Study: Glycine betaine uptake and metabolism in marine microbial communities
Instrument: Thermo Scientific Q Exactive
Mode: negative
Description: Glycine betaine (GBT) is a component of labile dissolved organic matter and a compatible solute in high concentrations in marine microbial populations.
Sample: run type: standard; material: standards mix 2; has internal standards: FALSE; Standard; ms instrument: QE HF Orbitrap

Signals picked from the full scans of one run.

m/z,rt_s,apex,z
61.0011,1005,1.2e6,-
60.9831,1006,1.2e6,-
106.0400,1010,6.2e6,1
109.0397,1010,2.0e6,-
107.0352,1010,1.9e6,-
83.0239,1010,1.7e6,-
91.0290,1010,9.7e5,-
145.0511,1010,8.9e5,-
68.0130,1010,8.6e5,-
106.0400,1016,9.7e6,-
107.0352,1016,3.9e6,-
94.9919,1016,3.0e6,-
132.0558,1016,2.4e6,-
145.0511,1016,1.4e6,-
91.0290,1016,1.3e6,-
118.0400,1016,1.0e6,-
105.0447,1016,9.8e5,-
121.0509,1016,9.8e5,-
120.0557,1016,9.6e5,-
148.0508,1016,8.9e5,-
130.0401,1016,8.9e5,-
157.0512,1016,8.6e5,-
163.0618,1016,7.6e5,-
61.0170,1018,7.4e5,-
83.0239,1021,2.0e6,-
109.0397,1021,2.0e6,-
65.0133,1021,1.7e6,-
68.0130,1021,8.8e5,-
66.0086,1021,8.8e5,-
92.0243,1021,7.9e5,-
136.0507,1021,7.2e5,-
148.0508,1021,7.0e5,-
101.0233,1022,1.8e6,-
135.9442,1022,1.6e6,-
145.0511,1022,1.1e6,-
60.9879,1024,7.3e6,-
94.9919,1024,3.1e6,-
131.0354,1024,1.0e6,-
90.9702,1027,1.4e6,-
60.9831,1028,1.5e6,-
101.0233,1029,1.9e6,-
74.9926,1031,1.9e6,-
94.9919,1037,3.4e6,-
60.9834,1037,1.1e6,-
90.9702,1038,1.4e6,-
120.0557,1039,7.4e5,-
60.9958,1041,7.4e6,-
60.9919,1043,7.3e8,-
60.9828,1045,1.5e6,-
101.0233,1046,1.8e6,-
107.0352,1052,1.8e6,-
83.0239,1052,1.5e6,-
136.0506,1052,7.6e5,-
65.0134,1052,7.2e5,-
106.0400,1053,5.9e6,-
145.0511,1053,9.6e5,-
132.0557,1054,1.4e6,-
61.0005,1058,1.4e6,-
61.0170,1058,1.0e6,-
60.9671,1059,9.2e5,-
106.0400,1062,5.8e6,-
145.0511,1062,1.1e6,-
132.0558,1063,1.2e6,-
60.8695,1063,7.4e5,-
74.9926,1064,2.0e6,-
61.0004,1064,1.5e6,-
60.8696,1068,7.9e5,-
60.9829,1069,1.6e6,-
61.0170,1077,9.0e5,-
101.0233,1081,2.1e6,-
65.0133,1084,9.2e5,-
60.9829,1086,1.4e6,-
61.0022,1086,7.9e5,-
106.0400,1089,8.9e6,1
107.0352,1089,3.1e6,1
132.0558,1089,2.0e6,-
91.0290,1089,1.4e6,-
120.0557,1089,9.1e5,-
105.0447,1089,8.9e5,-
131.0354,1089,8.9e5,-
148.0507,1089,8.4e5,-
121.0509,1089,7.8e5,-
118.0400,1089,7.7e5,-
117.0182,1093,7.0e5,-
101.0233,1094,2.8e6,-
60.9831,1097,1.7e6,-
109.0397,1098,2.0e6,-
83.0239,1098,2.0e6,-
145.0511,1098,1.1e6,-
68.0130,1098,8.5e5,-
61.0170,1100,7.9e5,-
60.9879,1105,7.6e6,-
60.9831,1106,1.5e6,-
135.9442,1106,1.4e6,-
131.0353,1113,8.1e5,-
121.0509,1113,7.8e5,-
61.0170,1117,8.3e5,-
61.0006,1120,1.6e6,-
60.9831,1122,1.4e6,-
90.9702,1122,1.3e6,-
60.9833,1128,1.4e6,-
101.0233,1129,2.0e6,1
92.0243,1130,7.0e5,-
60.9825,1133,1.1e6,-
60.9958,1137,8.3e6,-
65.0133,1138,8.2e5,-
60.9831,1139,1.6e6,-
61.0009,1139,1.4e6,-
60.9830,1144,1.4e6,-
61.0003,1146,1.6e6,-
74.9926,1147,2.0e6,-
61.0014,1148,1.5e6,-
122.0349,1149,7.5e5,-
60.8696,1150,7.1e5,-
60.9828,1152,1.2e6,-
60.9832,1158,1.5e6,-
61.0004,1160,1.5e6,-
61.0011,1162,1.2e6,-
109.0397,1167,2.3e6,-
83.0239,1167,2.2e6,-
82.0287,1167,7.2e5,-
145.0511,1168,9.3e5,-
90.9702,1169,1.3e6,-
60.9831,1170,1.5e6,-
61.0168,1171,1.0e6,-
122.0350,1176,7.2e5,-
60.9958,1180,7.5e6,-
65.0134,1181,1.3e6,-
61.0009,1188,1.4e6,-
83.0239,1190,2.4e6,-
60.8695,1192,8.5e5,-
106.0400,1194,7.2e6,-
107.0352,1194,3.2e6,-
109.0396,1194,2.8e6,-
83.0239,1194,2.3e6,-
145.0511,1194,1.5e6,-
122.0349,1194,6.9e5,-
60.9832,1199,1.2e6,-
101.0233,1202,2.2e6,-
60.9830,1202,1.5e6,-
61.0019,1202,1.0e6,-
65.0134,1212,8.2e5,-
60.9833,1216,1.5e6,-
61.0169,1217,9.3e5,-
118.0080,1218,8.2e5,-
61.0010,1220,1.4e6,-
120.0557,1222,7.7e5,-
130.0401,1222,7.7e5,-
122.0349,1223,7.8e5,-
90.9702,1224,1.3e6,-
61.0005,1225,1.7e6,-
60.9828,1226,1.5e6,-
100.9845,1229,1.6e6,-
60.9829,1238,1.6e6,-
107.0355,1242,3.0e6,-
148.0508,1242,9.0e5,-
60.9831,1246,1.4e6,-
106.0400,1247,1.0e7,1
107.0352,1247,4.0e6,1
109.0397,1247,3.9e6,-
83.0239,1247,2.8e6,-
132.0558,1247,1.7e6,1
145.0511,1247,1.7e6,-
68.0130,1247,1.4e6,-
148.0508,1247,1.3e6,-
136.0507,1247,1.3e6,-
122.0350,1247,1.1e6,-
65.0134,1247,1.1e6,-
163.0618,1247,9.7e5,-
82.0287,1247,9.6e5,-
92.0243,1247,9.1e5,-
134.0351,1247,8.9e5,-
66.0086,1247,8.9e5,-
120.0557,1247,8.9e5,-
105.0447,1247,8.4e5,-
95.0240,1247,8.1e5,-
107.0240,1247,8.0e5,-
121.0509,1247,7.9e5,-
131.0354,1247,7.5e5,-
101.0233,1252,1.8e6,-
60.8696,1252,7.4e5,-
61.0004,1254,1.4e6,-
66.0086,1255,8.6e5,-
90.9702,1258,1.3e6,-
107.0357,1262,1.9e6,-
60.9831,1263,1.4e6,-
61.0171,1266,7.1e5,-
61.0011,1269,1.3e6,-
61.0004,1274,1.5e6,-
90.9702,1275,1.3e6,-
120.9713,1275,8.8e5,-
94.9919,1282,6.6e6,-
60.9830,1284,1.5e6,-
90.9702,1286,1.4e6,-
118.0080,1287,8.1e5,-
106.0400,1292,1.3e8,1
107.0352,1292,5.0e7,1
145.0511,1292,2.0e7,-
131.0353,1292,2.0e7,-
132.0557,1292,1.3e7,-
